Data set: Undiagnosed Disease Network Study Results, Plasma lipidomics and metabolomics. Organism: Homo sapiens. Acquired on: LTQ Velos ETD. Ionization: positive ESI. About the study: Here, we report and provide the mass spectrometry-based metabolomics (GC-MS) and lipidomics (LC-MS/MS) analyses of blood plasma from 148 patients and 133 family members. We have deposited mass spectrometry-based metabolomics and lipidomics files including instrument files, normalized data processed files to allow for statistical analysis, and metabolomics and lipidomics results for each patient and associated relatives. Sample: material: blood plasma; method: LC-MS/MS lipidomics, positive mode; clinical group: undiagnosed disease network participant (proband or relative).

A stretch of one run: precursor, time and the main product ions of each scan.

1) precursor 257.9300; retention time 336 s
128.1245 11
130.9774 17
141.1263 15
197.1110 10
197.8942 8
213.1147 8
215.1180 9
223.0014 11
225.2485 10
226.1380 8
229.2135 15
239.2659 23
240.1607 68
241.0620 100

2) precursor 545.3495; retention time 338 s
227.1180 16
371.3524 13
373.1678 14
415.1852 22
433.3158 17
451.1501 16
471.2999 16
485.2198 19
486.2822 17
487.1837 22
509.2838 20
522.7615 19
527.0012 100
528.2336 33

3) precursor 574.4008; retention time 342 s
386.1545 17
431.2149 14
488.2789 18
489.1851 15
500.4304 17
514.1638 29
515.1995 17
516.1403 15
529.2176 16
537.4985 29
542.3466 18
555.3500 75
556.2992 100
557.2974 51

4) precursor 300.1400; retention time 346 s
100.0930 9
125.1193 19
149.1648 9
168.1117 26
184.0327 21
198.9562 9
200.1302 30
211.2069 11
240.1286 16
249.1756 17
257.1511 9
264.3109 16
282.2661 100
283.2390 88

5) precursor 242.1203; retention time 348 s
80.9975 6
111.1397 7
122.9350 8
127.9812 9
143.0997 6
169.0379 12
182.0459 37
183.1584 22
188.8074 11
196.1512 6
200.1267 32
224.1122 100
225.1961 8
237.2815 14

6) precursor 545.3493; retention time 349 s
184.1266 43
186.0162 18
339.2493 10
385.2469 27
409.4881 15
425.1672 20
442.7072 12
449.4545 23
457.1801 27
485.1292 57
503.7419 19
526.3946 31
527.4220 100
528.2233 14

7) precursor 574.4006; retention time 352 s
420.3300 13
451.4719 29
452.3810 55
487.3132 16
488.3466 12
489.1936 22
511.1953 12
514.3511 16
538.4091 11
539.3668 18
555.4225 32
556.4015 100
557.3309 44
565.8914 13

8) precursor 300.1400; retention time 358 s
159.1684 8
168.0139 21
180.1981 10
187.2095 10
197.1027 10
199.0344 7
240.0982 24
243.2086 16
254.0147 21
263.9826 11
265.3273 24
282.3088 76
283.1953 100
291.7117 18

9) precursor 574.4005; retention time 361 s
381.2041 40
447.1540 31
459.3296 43
465.5104 21
487.3124 58
488.2763 28
523.2764 18
530.3897 33
537.1810 29
538.7614 19
555.3532 57
556.4565 100
557.2953 33
565.1313 33

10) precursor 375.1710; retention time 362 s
263.0467 44
319.1091 100
375.1720 63

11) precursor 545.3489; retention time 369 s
184.1986 9
221.1609 11
340.7963 9
369.3985 8
431.2451 10
447.3308 8
484.2258 100
485.1475 33
487.2988 16
489.3878 8
500.9586 9
526.4160 11
527.2726 76
528.0198 14

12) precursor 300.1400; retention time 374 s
114.0161 8
176.9336 7
198.9335 14
202.0526 13
237.1535 12
240.1580 17
244.1086 7
246.1157 7
258.2965 8
264.2404 15
265.1381 18
268.3254 11
282.3024 100
283.1123 65

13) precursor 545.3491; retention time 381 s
184.0108 54
184.9537 15
357.1295 6
409.2458 5
415.2032 5
485.1569 12
487.2256 9
509.4416 5
527.2339 100
528.3394 10
536.9695 4

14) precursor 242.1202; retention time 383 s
127.0845 10
179.7984 8
180.9783 5
182.1172 39
188.1836 5
196.1351 7
199.0838 4
200.1874 9
200.9318 6
207.0185 16
210.2081 28
214.2176 14
224.2690 100
225.1381 28

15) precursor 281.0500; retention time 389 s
137.0299 12
150.0476 8
151.0428 13
165.1339 7
205.0587 8
206.1242 27
207.1199 52
223.1958 7
225.2603 7
235.1931 19
245.2199 18
263.1809 100
264.2498 12
267.2923 8

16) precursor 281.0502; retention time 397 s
125.1374 12
148.9777 16
151.0808 8
155.1882 19
164.9726 14
206.1101 24
207.2570 15
241.1908 7
245.2139 35
246.2868 12
253.1711 8
263.2294 100
264.2840 41
267.0227 60

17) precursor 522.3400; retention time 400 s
184.0732 100
185.0769 41
186.0776 28
522.3461 6

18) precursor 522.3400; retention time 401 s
184.0076 75
185.0117 34
186.0073 23
485.3780 4
486.3330 5
503.3467 8
504.2933 100

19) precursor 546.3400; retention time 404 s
104.1067 44
105.1101 15
167.9796 7
184.0732 100
185.0768 37
186.0776 21
485.2040 11
528.3344 13
546.3456 52

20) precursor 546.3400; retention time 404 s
183.9823 33
184.9766 12
185.9704 5
485.1272 7
526.4085 5
527.2664 88
528.2555 100
529.2621 43

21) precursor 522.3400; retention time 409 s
104.1068 44
105.1101 12
184.0732 100
185.0768 38
186.0776 26
504.3351 9
522.3457 21

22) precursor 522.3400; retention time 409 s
184.0269 25
185.0099 11
186.0406 5
502.3070 5
503.3492 31
504.3183 100

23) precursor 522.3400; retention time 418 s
104.1068 48
105.1100 16
167.9799 5
184.0732 100
185.0769 39
186.0776 27
461.2040 23
504.3350 16
522.3457 67

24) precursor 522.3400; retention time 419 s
184.0337 15
185.0155 7
186.0406 5
461.1913 22
504.3366 100

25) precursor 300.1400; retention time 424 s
87.0640 11
112.0815 11
167.8091 15
186.0528 10
190.1207 16
216.0855 10
225.0970 12
240.0990 29
245.1594 18
255.3030 16
265.2024 9
268.2000 10
282.1219 100
283.1257 98

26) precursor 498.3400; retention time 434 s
104.1066 4
184.0730 100
185.0766 42
186.0774 32
480.3349 5
498.3452 12

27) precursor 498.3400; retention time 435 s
184.0578 87
185.0500 40
186.0724 26
478.4130 5
479.3584 29
480.3379 100

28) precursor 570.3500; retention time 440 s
184.0022 17
371.2066 17
510.2851 8
511.2722 6
552.3120 100
553.3957 51

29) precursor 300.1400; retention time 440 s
138.0022 10
168.1092 9
177.1289 7
194.0740 12
210.1947 15
235.0126 8
240.0986 16
241.0142 9
264.9926 23
269.1483 8
272.2406 13
282.2708 53
283.0515 100
284.1130 8

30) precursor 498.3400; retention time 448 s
104.1067 43
105.1100 13
184.0732 100
185.0768 38
186.0775 28
480.3349 10
498.3453 29
